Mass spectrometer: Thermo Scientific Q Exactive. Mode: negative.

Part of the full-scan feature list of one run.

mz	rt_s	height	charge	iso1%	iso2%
255.822	111	7.5e5	-	-	-
257.819	111	7.1e5	-	-	-
160.936	114	3.5e5	-	-	-
406.168	115	7.4e6	1	26	3
255.233	115	3.7e6	1	15	-
293.176	115	3.5e6	1	18	-
283.264	115	2.6e6	1	19	-
329.153	115	1.6e6	1	17	29
241.012	115	8.3e5	-	-	-
140.994	115	5.2e5	1	14	29
236.106	115	4.8e5	-	-	-
311.169	115	4.8e5	1	15	15
297.244	115	4.5e5	-	-	-
265.075	115	4.5e5	-	-	-
180.034	115	4.1e5	-	-	-
221.155	115	3.7e5	-	-	-
243.010	115	3.7e5	-	-	-
271.228	115	3.6e5	-	-	-
325.184	115	3.5e5	1	15	20
341.137	115	3.4e5	-	-	-
514.284	116	5.9e5	1	22	-
554.346	116	4.6e5	1	30	-
530.302	116	4.0e5	1	21	28
83.025	116	5.4e6	1	4	-
96.970	116	1.8e6	-	-	-
248.998	116	9.8e5	1	10	-
98.967	116	6.9e5	-	-	-
162.842	117	4.0e5	-	-	-
80.917	117	3.9e5	-	-	-
167.837	117	3.9e5	-	-	-
164.839	117	3.8e5	-	-	-
197.808	119	2.6e6	-	-	-
195.811	119	2.1e6	-	-	-
199.805	119	1.3e6	1	2	-
217.003	121	6.3e5	-	-	-
182.930	123	3.6e5	1	13	40
162.839	124	1.8e6	-	-	-
123.902	124	7.7e5	-	-	-
164.836	124	5.6e5	-	-	-
155.911	124	4.4e5	1	13	74
155.002	124	8.7e5	1	3	4
74.940	148	3.7e5	-	-	-
70.946	149	2.1e6	-	-	-
140.976	149	1.9e6	-	-	-
142.973	149	1.9e6	-	-	-
72.943	149	1.8e6	-	-	-
193.979	149	1.3e6	-	-	-
89.970	149	6.3e5	-	-	-
195.976	150	1.7e6	-	-	-
197.973	150	8.5e5	-	-	-
87.973	150	8.3e5	-	-	-
144.970	151	6.4e5	-	-	-
92.928	154	2.0e6	-	-	-
94.925	154	1.4e6	-	-	-
124.991	155	6.8e5	-	-	-
100.023	155	5.4e5	-	-	-
144.012	155	4.3e5	1	6	4
174.964	156	3.5e5	1	7	40
132.013	157	1.0e6	1	5	4
116.973	158	1.8e6	1	3	37
155.911	158	9.9e5	1	13	85
168.067	158	4.7e5	1	9	-
134.895	159	4.3e6	-	-	-
160.842	159	3.5e6	1	2	96
182.930	159	2.4e6	1	12	51
96.970	159	2.4e6	1	1	40
142.999	159	2.3e6	1	5	-
209.949	159	2.2e6	1	12	14
226.996	159	1.6e6	1	6	31
208.986	159	1.4e6	1	6	30
136.892	159	1.4e6	-	-	-
164.836	159	1.0e6	1	4	13
135.895	159	5.3e5	-	-	-
226.012	159	4.9e5	1	6	31
173.009	159	3.6e5	-	-	-
83.025	159	4.8e6	-	-	-
153.869	159	1.1e6	-	-	-
155.866	160	6.5e5	-	-	-
199.805	160	4.7e6	1	2	22
193.815	160	4.9e5	-	-	-
197.808	161	9.7e6	-	-	-
195.811	161	7.9e6	-	-	-
389.291	163	3.4e5	-	-	-
157.037	165	3.9e5	-	-	-
136.863	168	5.4e5	-	-	-
126.905	169	4.5e5	-	-	-
132.868	170	2.1e6	-	-	-
103.040	170	1.0e6	1	5	-
89.024	171	4.3e6	1	4	1
134.865	171	2.1e6	-	-	-
142.020	172	1.1e6	-	-	-
156.991	173	6.4e5	-	-	-
105.017	174	1.0e6	-	-	-
104.021	174	5.0e5	-	-	-
189.040	174	4.1e5	1	8	-
217.003	174	9.9e5	1	7	-
201.025	175	4.4e5	1	14	-
218.103	178	9.0e6	1	11	1
254.080	178	4.6e5	1	11	-
164.072	178	1.2e7	1	10	-
203.083	178	1.9e6	1	11	-
281.099	178	8.9e5	1	10	-
126.905	178	4.9e5	-	-	-
147.045	178	4.0e5	1	12	-
254.982	179	2.1e6	1	7	5
223.020	179	3.8e5	-	-	-
123.902	180	2.1e6	-	-	-
146.966	181	1.1e6	-	-	-
160.061	185	6.9e5	1	6	-
130.051	185	6.6e5	1	8	-
112.986	187	1.4e6	-	-	-
128.035	188	2.5e6	1	6	-
237.091	189	1.2e7	1	8	4
187.072	189	1.1e6	1	8	15
146.046	189	3.5e5	-	-	-
124.007	190	2.1e7	1	2	5
187.097	190	3.8e5	1	11	-
121.030	190	3.6e6	-	-	-
165.019	190	2.6e6	1	9	5
115.004	190	1.4e6	1	5	-
159.030	190	5.4e5	1	7	-
134.895	192	5.6e5	-	-	-
173.082	192	3.4e5	1	8	-
224.023	193	3.2e6	1	7	5
129.020	193	1.3e6	1	5	-
152.986	193	1.0e6	1	3	5
94.981	193	9.8e5	-	-	-
85.029	193	3.8e5	-	-	-
205.072	193	3.8e5	-	-	-
130.135	193	5.4e5	-	-	-
101.024	194	8.8e5	-	-	-
145.014	194	3.1e6	1	6	-
159.066	194	5.0e5	1	9	-
130.087	197	4.3e7	1	7	-
255.233	199	1.3e6	1	18	-
130.135	200	5.6e5	1	7	-
126.905	203	7.5e5	-	-	-
155.002	204	2.4e6	1	2	-
128.072	204	4.0e5	-	-	-
130.040	204	5.2e5	1	7	-
311.169	204	4.3e5	1	17	-
283.264	206	7.7e5	-	-	-
212.090	206	5.0e5	-	-	-
130.135	207	4.4e5	-	-	-
161.045	207	3.7e5	-	-	-
130.040	208	4.6e5	-	-	-
130.134	210	4.5e5	-	-	-
148.044	210	1.6e6	1	6	-
130.039	210	3.9e5	-	-	-
182.988	214	8.2e5	-	-	-
130.135	214	4.3e5	-	-	-
123.963	231	4.1e5	-	-	-
271.004	232	8.5e5	1	4	9
249.022	232	4.9e5	-	-	-
124.007	233	3.7e7	1	0	5
206.010	233	4.3e5	1	5	-
125.011	234	8.4e5	-	-	-
79.957	234	7.2e5	-	-	-
73.029	234	5.5e5	-	-	-
123.964	235	4.2e5	-	-	-
180.067	236	3.1e6	1	10	-
122.976	237	3.4e5	-	-	-
167.010	238	3.7e5	-	-	-
208.985	249	3.6e5	-	-	-
126.905	254	5.1e5	-	-	-
160.935	254	3.9e5	-	-	-
225.015	256	5.6e5	-	-	-
126.905	257	4.5e5	-	-	-
104.021	261	7.8e5	-	-	-
124.984	263	3.5e5	-	-	-
119.976	263	2.8e6	1	2	5
121.031	263	1.2e6	-	-	-
124.052	263	3.4e5	-	-	-
79.957	265	5.4e5	-	-	-
123.964	265	3.6e5	-	-	-
116.072	265	2.7e7	1	0	1
119.017	265	7.2e5	1	4	4
126.905	265	6.5e5	-	-	-
179.038	265	4.5e5	1	9	-
165.038	266	4.3e5	-	-	-
124.051	266	4.1e5	-	-	-
134.866	266	3.9e5	-	-	-
117.075	266	1.5e6	1	3	-
105.017	269	1.6e6	-	-	-
125.899	269	5.0e5	-	-	-
146.908	269	4.2e5	-	-	-
126.905	272	4.8e5	-	-	-
126.905	279	4.4e5	-	-	-
146.966	281	1.6e6	-	-	-
237.091	284	5.0e5	-	-	-
126.905	284	4.3e5	-	-	-
140.963	285	3.4e5	1	5	-
126.905	293	3.9e5	-	-	-
126.905	296	4.2e5	-	-	-
123.049	297	5.4e5	-	-	-
126.905	302	4.6e5	-	-	-
180.924	306	5.4e5	-	-	-
140.964	307	3.9e5	-	-	-
74.024	308	1.1e6	-	-	-
123.049	309	7.5e5	-	-	-
